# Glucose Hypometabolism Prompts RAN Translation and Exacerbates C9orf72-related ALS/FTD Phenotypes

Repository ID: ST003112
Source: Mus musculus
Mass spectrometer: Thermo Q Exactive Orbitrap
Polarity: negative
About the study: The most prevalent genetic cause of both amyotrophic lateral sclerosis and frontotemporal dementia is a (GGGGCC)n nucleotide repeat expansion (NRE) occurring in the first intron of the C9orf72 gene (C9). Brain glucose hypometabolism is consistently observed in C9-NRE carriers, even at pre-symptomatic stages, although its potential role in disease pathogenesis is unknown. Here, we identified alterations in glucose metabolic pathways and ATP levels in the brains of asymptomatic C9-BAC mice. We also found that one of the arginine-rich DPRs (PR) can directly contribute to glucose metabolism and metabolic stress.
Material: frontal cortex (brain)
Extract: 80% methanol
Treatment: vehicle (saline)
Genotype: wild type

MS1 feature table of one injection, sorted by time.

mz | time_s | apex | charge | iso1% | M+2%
339.005 | 637 | 3.7e4 | - | - | -
126.905 | 637 | 3.1e4 | - | - | -
200.056 | 637 | 2.8e4 | - | - | -
364.129 | 638 | 2.5e5 | 1 | 18 | -
454.170 | 638 | 1.4e5 | - | - | -
288.909 | 638 | 1.2e5 | - | - | -
364.984 | 638 | 1.1e5 | - | - | -
356.103 | 638 | 8.0e4 | - | - | -
401.130 | 638 | 7.9e4 | - | - | -
186.038 | 638 | 7.4e4 | - | - | -
232.924 | 638 | 7.3e4 | - | - | -
193.023 | 638 | 7.2e4 | - | - | -
287.911 | 638 | 6.1e4 | - | - | -
182.012 | 638 | 5.4e4 | - | - | -
382.995 | 638 | 5.3e4 | - | - | -
299.103 | 638 | 4.7e4 | - | - | -
355.977 | 638 | 4.7e4 | - | - | -
105.032 | 638 | 3.6e4 | - | - | -
155.065 | 638 | 2.6e4 | - | - | -
209.934 | 639 | 2.7e5 | 1 | 12 | 45
286.912 | 639 | 2.6e5 | - | - | -
212.928 | 639 | 7.8e4 | - | - | -
272.007 | 639 | 7.6e4 | - | - | -
181.966 | 639 | 6.8e4 | - | - | -
131.082 | 640 | 1.5e5 | - | - | -
346.991 | 640 | 1.2e5 | - | - | -
72.009 | 640 | 1.2e5 | - | - | -
210.065 | 640 | 1.1e5 | - | - | -
275.092 | 640 | 1.1e5 | - | - | -
161.994 | 640 | 6.7e4 | - | - | -
297.073 | 640 | 5.3e4 | - | - | -
285.986 | 640 | 5.1e4 | - | - | -
365.001 | 640 | 4.7e4 | - | - | -
181.038 | 640 | 4.1e4 | - | - | -
240.112 | 640 | 3.7e4 | - | - | -
440.946 | 640 | 3.7e4 | - | - | -
257.054 | 640 | 3.1e4 | - | - | -
246.020 | 640 | 3.0e4 | - | - | -
390.981 | 642 | 2.4e5 | 1 | 12 | -
307.114 | 642 | 2.0e5 | 1 | 15 | -
372.970 | 642 | 1.7e5 | - | - | -
269.014 | 642 | 1.2e5 | - | - | -
250.093 | 642 | 1.0e5 | - | - | -
144.006 | 642 | 7.5e4 | - | - | -
446.152 | 642 | 7.2e4 | - | - | -
199.001 | 642 | 6.0e4 | - | - | -
217.063 | 642 | 4.9e4 | - | - | -
278.068 | 642 | 4.8e4 | - | - | -
104.007 | 642 | 4.8e4 | - | - | -
493.052 | 642 | 4.2e4 | - | - | -
320.072 | 642 | 4.2e4 | - | - | -
215.993 | 642 | 4.0e4 | - | - | -
203.056 | 642 | 3.8e4 | - | - | -
277.088 | 642 | 3.7e4 | - | - | -
531.121 | 642 | 3.5e4 | - | - | -
698.078 | 642 | 3.2e4 | - | - | -
286.069 | 642 | 3.1e4 | - | - | -
208.975 | 642 | 3.0e4 | - | - | -
294.993 | 643 | 2.2e5 | - | - | -
586.177 | 643 | 2.0e5 | 1 | 21 | -
561.111 | 643 | 1.7e5 | - | - | -
520.020 | 643 | 1.7e5 | - | - | -
259.093 | 643 | 1.2e5 | - | - | -
246.057 | 643 | 1.2e5 | - | - | -
313.004 | 643 | 1.2e5 | - | - | -
140.012 | 643 | 9.4e4 | - | - | -
227.084 | 643 | 8.5e4 | - | - | -
139.007 | 643 | 7.7e4 | - | - | -
243.027 | 643 | 7.4e4 | - | - | -
300.039 | 643 | 7.0e4 | - | - | -
533.135 | 643 | 7.0e4 | - | - | -
330.918 | 643 | 6.3e4 | - | - | -
389.985 | 643 | 6.1e4 | - | - | -
654.177 | 643 | 5.1e4 | - | - | -
521.151 | 643 | 4.6e4 | - | - | -
305.064 | 643 | 4.6e4 | - | - | -
332.059 | 643 | 4.6e4 | - | - | -
345.995 | 643 | 4.2e4 | - | - | -
304.061 | 643 | 4.2e4 | - | - | -
371.974 | 643 | 3.9e4 | - | - | -
182.046 | 643 | 3.9e4 | - | - | -
312.908 | 643 | 3.5e4 | - | - | -
250.144 | 643 | 3.4e4 | - | - | -
281.015 | 643 | 3.4e4 | - | - | -
180.991 | 643 | 3.1e4 | - | - | -
155.035 | 643 | 3.1e4 | - | - | -
131.957 | 643 | 3.0e4 | - | - | -
122.033 | 643 | 3.0e4 | - | - | -
502.010 | 644 | 2.8e5 | 1 | 21 | -
71.014 | 644 | 2.0e5 | - | - | -
92.928 | 644 | 2.0e5 | - | - | -
406.022 | 644 | 9.9e4 | - | - | -
228.981 | 644 | 8.2e4 | - | - | -
244.023 | 644 | 7.5e4 | - | - | -
293.997 | 644 | 7.3e4 | - | - | -
195.811 | 644 | 7.0e4 | - | - | -
665.139 | 644 | 6.9e4 | - | - | -
136.891 | 644 | 6.5e4 | - | - | -
405.017 | 644 | 5.6e4 | - | - | -
215.033 | 644 | 5.6e4 | - | - | -
450.029 | 644 | 5.3e4 | - | - | -
139.015 | 644 | 5.3e4 | - | - | -
172.025 | 644 | 4.8e4 | - | - | -
314.881 | 644 | 4.3e4 | - | - | -
579.987 | 644 | 4.2e4 | - | - | -
96.944 | 644 | 3.5e4 | - | - | -
247.004 | 644 | 3.3e4 | - | - | -
172.001 | 644 | 3.0e4 | - | - | -
166.022 | 644 | 3.0e4 | - | - | -
192.033 | 645 | 3.0e5 | - | - | -
132.954 | 645 | 2.0e5 | - | - | -
688.171 | 645 | 2.0e5 | 1 | 35 | -
163.025 | 645 | 1.5e5 | - | - | -
345.889 | 645 | 9.3e4 | - | - | -
83.014 | 645 | 9.0e4 | - | - | -
314.055 | 645 | 8.8e4 | - | - | -
210.033 | 645 | 8.4e4 | - | - | -
237.124 | 645 | 6.3e4 | - | - | -
361.054 | 645 | 5.2e4 | - | - | -
153.019 | 645 | 4.8e4 | - | - | -
312.884 | 645 | 4.4e4 | - | - | -
551.146 | 645 | 4.3e4 | - | - | -
302.055 | 645 | 4.1e4 | - | - | -
414.080 | 645 | 3.8e4 | - | - | -
108.902 | 645 | 3.7e4 | - | - | -
228.902 | 645 | 3.5e4 | - | - | -
192.958 | 645 | 3.5e4 | - | - | -
72.943 | 645 | 2.9e4 | - | - | -
346.077 | 646 | 2.9e5 | - | - | -
346.073 | 646 | 2.6e5 | - | - | -
134.894 | 646 | 2.2e5 | - | - | -
378.104 | 646 | 1.5e5 | - | - | -
753.085 | 646 | 1.5e5 | 1 | 43 | -
94.925 | 646 | 1.5e5 | - | - | -
715.100 | 646 | 1.4e5 | 1 | 26 | -
346.084 | 646 | 1.3e5 | - | - | -
245.006 | 646 | 1.1e5 | - | - | -
152.996 | 646 | 8.6e4 | - | - | -
72.993 | 646 | 8.3e4 | - | - | -
78.959 | 646 | 8.2e4 | - | - | -
118.023 | 646 | 7.0e4 | - | - | -
214.996 | 646 | 5.7e4 | - | - | -
616.059 | 646 | 4.1e4 | - | - | -
419.988 | 646 | 3.8e4 | - | - | -
191.010 | 646 | 3.3e4 | - | - | -
401.101 | 646 | 3.3e4 | - | - | -
94.990 | 647 | 2.8e5 | - | - | -
134.865 | 647 | 2.4e5 | - | - | -
556.093 | 647 | 2.1e5 | 1 | 23 | -
876.184 | 647 | 1.8e5 | 1 | 44 | -
116.972 | 647 | 1.6e5 | - | - | -
105.019 | 647 | 1.6e5 | - | - | -
77.016 | 647 | 1.3e5 | - | - | -
167.836 | 647 | 9.5e4 | - | - | -
77.015 | 647 | 6.8e4 | - | - | -
146.017 | 647 | 6.3e4 | - | - | -
208.001 | 647 | 6.0e4 | - | - | -
587.080 | 647 | 5.3e4 | - | - | -
175.013 | 647 | 4.4e4 | - | - | -
130.998 | 647 | 3.9e4 | - | - | -
550.099 | 647 | 3.8e4 | - | - | -
305.045 | 649 | 2.7e5 | - | - | -
542.113 | 649 | 1.7e5 | - | - | -
384.029 | 649 | 1.3e5 | - | - | -
520.071 | 649 | 1.2e5 | - | - | -
211.986 | 649 | 1.1e5 | - | - | -
565.097 | 649 | 1.0e5 | - | - | -
78.958 | 649 | 7.4e4 | - | - | -
444.033 | 649 | 7.4e4 | - | - | -
207.014 | 649 | 6.5e4 | - | - | -
360.087 | 649 | 6.0e4 | - | - | -
372.051 | 649 | 5.5e4 | - | - | -
125.001 | 649 | 5.4e4 | - | - | -
537.099 | 649 | 5.2e4 | - | - | -
78.957 | 649 | 5.0e4 | - | - | -
399.041 | 649 | 4.7e4 | - | - | -
323.091 | 649 | 4.0e4 | - | - | -
183.006 | 649 | 3.7e4 | - | - | -
197.055 | 649 | 3.3e4 | - | - | -
103.059 | 649 | 3.2e4 | - | - | -
86.516 | 650 | 1.3e5 | - | - | -
145.051 | 650 | 1.1e5 | - | - | -
169.834 | 650 | 9.5e4 | - | - | -
190.007 | 650 | 7.2e4 | - | - | -
122.985 | 650 | 5.8e4 | - | - | -
418.087 | 650 | 5.7e4 | - | - | -
383.035 | 650 | 5.3e4 | - | - | -
158.046 | 650 | 5.2e4 | - | - | -
154.051 | 650 | 4.2e4 | - | - | -
426.029 | 650 | 4.1e4 | - | - | -
99.045 | 650 | 3.0e4 | - | - | -
122.025 | 651 | 1.6e5 | - | - | -
406.010 | 651 | 1.1e5 | - | - | -
379.014 | 651 | 1.1e5 | - | - | -
171.831 | 651 | 4.8e4 | - | - | -
199.805 | 651 | 3.9e4 | - | - | -
281.015 | 651 | 3.7e4 | - | - | -
898.166 | 651 | 3.1e4 | - | - | -
333.058 | 651 | 2.2e4 | - | - | -
381.030 | 652 | 2.5e5 | - | - | -
